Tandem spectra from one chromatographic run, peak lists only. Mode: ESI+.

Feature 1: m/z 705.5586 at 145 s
60.084   1%
86.096   1%
184.071   100%
184.888   1%
185.083   16%

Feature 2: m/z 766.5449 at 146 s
86.098   3%
184.073   27%
339.289   6%
341.290   2%
624.514   2%
625.522   100%
707.483   7%
723.503   2%
740.581   2%
766.552   47%

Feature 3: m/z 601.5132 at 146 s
81.070   26%
93.068   13%
95.091   26%
97.101   13%
121.105   26%
243.906   26%
245.125   26%
313.296   39%
314.287   26%
601.510   100%

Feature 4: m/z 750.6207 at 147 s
184.071   70%
185.075   17%
186.072   17%
361.273   35%
361.289   21%
364.265   36%
386.271   17%
387.294   100%
390.289   21%
609.497   34%

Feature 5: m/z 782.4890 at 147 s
86.096   8%
146.982   10%
184.078   74%
577.509   6%
599.485   32%
723.510   100%
762.593   21%
780.128   6%

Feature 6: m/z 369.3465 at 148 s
83.050   45%
100.077   100%
162.043   15%
310.291   87%

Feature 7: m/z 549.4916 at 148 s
71.082   12%
81.067   12%
83.089   12%
97.099   12%
109.104   23%
121.097   23%
135.114   12%
184.075   12%
239.232   35%
549.494   100%

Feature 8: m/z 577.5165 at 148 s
57.072   6%
81.068   6%
83.085   6%
95.081   9%
97.096   6%
109.097   6%
123.121   6%
239.232   6%
265.246   9%
577.522   100%

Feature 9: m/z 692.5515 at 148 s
86.094   1%
184.073   100%
185.071   1%
509.486   1%
692.544   39%

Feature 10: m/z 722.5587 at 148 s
184.071   100%
185.073   19%
186.082   12%
359.248   16%
361.273   8%
362.235   12%
362.259   8%
364.246   8%
692.555   22%
692.577   12%

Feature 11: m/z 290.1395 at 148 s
67.055   50%
109.101   50%
154.128   50%
186.141   50%
212.097   50%
212.110   100%
244.117   50%
273.119   50%

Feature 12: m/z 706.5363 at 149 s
184.074   100%
706.533   65%

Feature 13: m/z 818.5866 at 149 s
184.074   62%
603.510   6%
603.545   11%
677.538   4%
744.593   8%
760.599   8%
784.561   9%
784.604   9%
800.587   28%
818.575   100%

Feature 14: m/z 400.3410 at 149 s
60.083   20%
71.086   20%
85.032   100%
150.114   20%
239.223   20%
321.207   20%
341.282   40%

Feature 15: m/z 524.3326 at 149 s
104.106   23%
184.069   100%
185.069   15%
186.066   8%
400.352   8%
506.357   15%

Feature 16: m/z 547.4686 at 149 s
81.071   100%
95.078   50%
97.098   50%
105.106   50%
184.073   50%
237.208   50%

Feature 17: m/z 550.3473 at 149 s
57.068   3%
67.050   3%
83.084   3%
95.087   3%
97.106   3%
104.106   6%
123.113   6%
184.071   100%
237.224   6%
550.341   8%

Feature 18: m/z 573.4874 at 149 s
81.068   19%
95.091   19%
121.099   19%
133.088   19%
184.076   56%
185.075   19%
313.276   19%
573.480   100%

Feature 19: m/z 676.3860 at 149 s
86.099   2%
184.076   100%
184.788   2%
185.077   7%
185.088   5%
311.260   2%
535.473   7%
535.499   5%
535.518   10%
650.440   5%

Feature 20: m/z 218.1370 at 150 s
58.996   18%
69.073   18%
71.048   18%
98.979   18%
99.043   70%
118.067   35%
118.073   35%
145.083   100%
147.058   35%
173.073   35%

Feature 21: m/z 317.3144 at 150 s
88.075   50%
256.263   100%

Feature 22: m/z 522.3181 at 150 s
86.092   6%
104.109   41%
125.000   6%
184.072   100%
258.110   3%
339.278   3%
504.310   6%
504.344   12%

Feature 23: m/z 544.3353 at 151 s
104.106   60%
146.980   20%
184.069   40%
339.278   20%
485.228   40%
485.278   100%
485.293   20%
544.331   80%

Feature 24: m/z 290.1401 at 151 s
69.068   33%
79.052   33%
93.065   33%
109.102   33%
131.999   33%
154.132   67%
195.076   33%
212.112   100%
242.241   33%

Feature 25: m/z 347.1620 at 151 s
97.004   50%
109.095   50%
137.094   50%
154.118   100%
169.061   50%
186.137   50%
186.151   50%
195.090   50%
212.108   50%
244.149   100%

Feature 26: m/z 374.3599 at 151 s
132.099   50%
150.109   100%
150.123   50%
330.346   50%

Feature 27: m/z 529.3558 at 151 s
122.072   100%
408.281   15%
529.354   10%

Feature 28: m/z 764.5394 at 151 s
184.074   100%
185.080   7%
186.082   7%
339.283   5%
623.512   19%
662.436   5%
712.514   7%
730.564   23%
746.531   12%
764.545   83%

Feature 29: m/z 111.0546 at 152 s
54.036   10%
55.042   7%
56.046   5%
70.068   5%
81.047   50%
82.054   100%
82.913   5%
83.064   32%
84.051   5%
95.065   2%

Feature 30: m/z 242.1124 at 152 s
43.018   100%
110.069   100%
180.170   100%
224.201   100%

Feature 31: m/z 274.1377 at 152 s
70.063   9%
74.058   9%
83.059   17%
88.072   9%
88.083   9%
102.087   9%
106.081   9%
110.070   100%
112.046   9%
256.265   17%

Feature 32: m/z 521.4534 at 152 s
89.055   50%
184.067   100%
211.200   50%
265.255   50%
503.326   50%

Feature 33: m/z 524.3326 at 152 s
86.093   5%
104.104   14%
105.105   5%
184.069   100%
506.360   9%

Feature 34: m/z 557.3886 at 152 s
122.070   100%
372.233   33%
436.311   33%
436.328   33%

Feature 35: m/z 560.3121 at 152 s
104.099   25%
104.107   75%
184.076   25%
339.293   25%
501.235   100%
501.254   50%
560.304   50%

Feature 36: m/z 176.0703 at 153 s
43.015   50%
58.994   100%
65.036   50%
70.026   50%
91.047   50%
103.048   50%
103.058   50%
130.062   50%
131.056   50%
133.045   100%

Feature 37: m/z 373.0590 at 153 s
85.026   100%
165.973   50%

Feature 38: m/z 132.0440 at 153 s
77.038   100%

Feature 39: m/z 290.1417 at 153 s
60.043   100%
67.054   100%
74.059   100%
91.055   100%
93.071   100%
118.081   100%
137.099   100%
154.118   100%
212.108   100%
273.110   100%

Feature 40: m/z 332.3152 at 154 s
57.069   50%
70.066   50%
88.080   100%
132.096   100%
150.111   100%
240.261   100%
288.267   50%
288.284   50%

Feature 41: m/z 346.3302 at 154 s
98.977   9%
132.099   19%
150.109   9%
238.073   9%
254.083   9%
302.301   19%
346.329   100%

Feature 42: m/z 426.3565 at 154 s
60.079   11%
85.030   100%
89.060   5%
135.118   11%
184.074   5%
255.155   5%
269.188   5%
283.191   5%
311.215   5%
367.293   11%

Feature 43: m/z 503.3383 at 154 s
122.070   100%
382.277   25%

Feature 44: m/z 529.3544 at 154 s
42.034   2%
81.048   2%
122.069   100%
126.035   2%
134.098   2%
259.112   2%
388.265   2%
408.298   29%
529.357   10%

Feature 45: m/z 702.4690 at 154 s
184.071   100%
185.079   10%
311.250   10%
313.268   10%
339.281   25%
364.256   20%
503.285   15%
561.473   15%
561.489   15%
702.471   79%

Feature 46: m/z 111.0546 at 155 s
41.038   2%
54.036   15%
55.042   5%
55.047   5%
56.048   7%
70.065   5%
81.049   61%
82.053   100%
83.064   21%
96.074   5%

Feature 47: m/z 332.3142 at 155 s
43.054   33%
70.061   33%
98.982   33%
132.096   33%
150.111   100%
240.283   33%
270.282   33%
288.267   33%
288.306   33%

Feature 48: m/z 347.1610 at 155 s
70.027   33%
86.001   33%
97.009   33%
107.086   33%
109.095   33%
116.018   67%
137.096   100%
184.126   67%
244.132   67%
244.169   67%

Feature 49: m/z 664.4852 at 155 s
184.078   100%
185.077   4%
523.444   7%
608.387   4%
646.461   4%
664.485   42%

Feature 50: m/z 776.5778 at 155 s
184.078   100%
185.071   7%
385.255   3%
385.286   3%
392.282   7%
635.546   7%
664.481   10%
758.523   7%
758.570   20%
758.612   10%

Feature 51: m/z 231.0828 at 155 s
100.078   100%

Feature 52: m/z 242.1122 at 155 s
58.066   50%
61.035   50%
86.097   50%
100.957   50%
110.079   100%
180.177   100%
208.158   50%

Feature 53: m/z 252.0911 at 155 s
126.047   19%
159.096   19%
165.053   38%
207.093   57%
237.072   100%

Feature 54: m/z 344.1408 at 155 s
85.024   16%
85.033   31%
89.059   16%
95.083   16%
207.085   16%
207.099   16%
237.063   46%
237.079   46%
252.087   100%
266.164   31%

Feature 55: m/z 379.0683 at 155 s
83.049   100%
89.052   50%
114.012   50%
116.048   100%
124.075   50%
133.086   50%
203.998   100%
204.021   100%
238.016   50%
238.034   50%

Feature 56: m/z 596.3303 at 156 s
104.104   9%
184.073   100%
537.243   9%
596.334   9%

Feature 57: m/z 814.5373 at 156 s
184.074   100%
185.065   5%
186.086   5%
575.484   5%
629.538   5%
631.471   5%
754.539   11%
755.434   16%
755.558   11%
796.572   11%

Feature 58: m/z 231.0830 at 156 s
231.130   100%

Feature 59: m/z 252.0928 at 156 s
73.030   25%
101.060   25%
132.055   25%
145.065   25%
159.087   25%
163.035   25%
165.051   50%
174.116   50%
207.093   75%
237.070   100%

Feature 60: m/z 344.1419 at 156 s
45.033   13%
85.025   39%
85.030   13%
89.054   13%
207.099   26%
237.063   39%
241.238   26%
252.089   100%
252.147   26%
266.167   39%

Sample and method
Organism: Homo sapiens
MS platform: ABI Sciex 6600 TripleTOF
Study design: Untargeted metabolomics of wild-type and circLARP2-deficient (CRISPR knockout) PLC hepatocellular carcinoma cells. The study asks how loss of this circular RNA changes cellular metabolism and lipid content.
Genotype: wild type
Material: Cultured cells
Strain: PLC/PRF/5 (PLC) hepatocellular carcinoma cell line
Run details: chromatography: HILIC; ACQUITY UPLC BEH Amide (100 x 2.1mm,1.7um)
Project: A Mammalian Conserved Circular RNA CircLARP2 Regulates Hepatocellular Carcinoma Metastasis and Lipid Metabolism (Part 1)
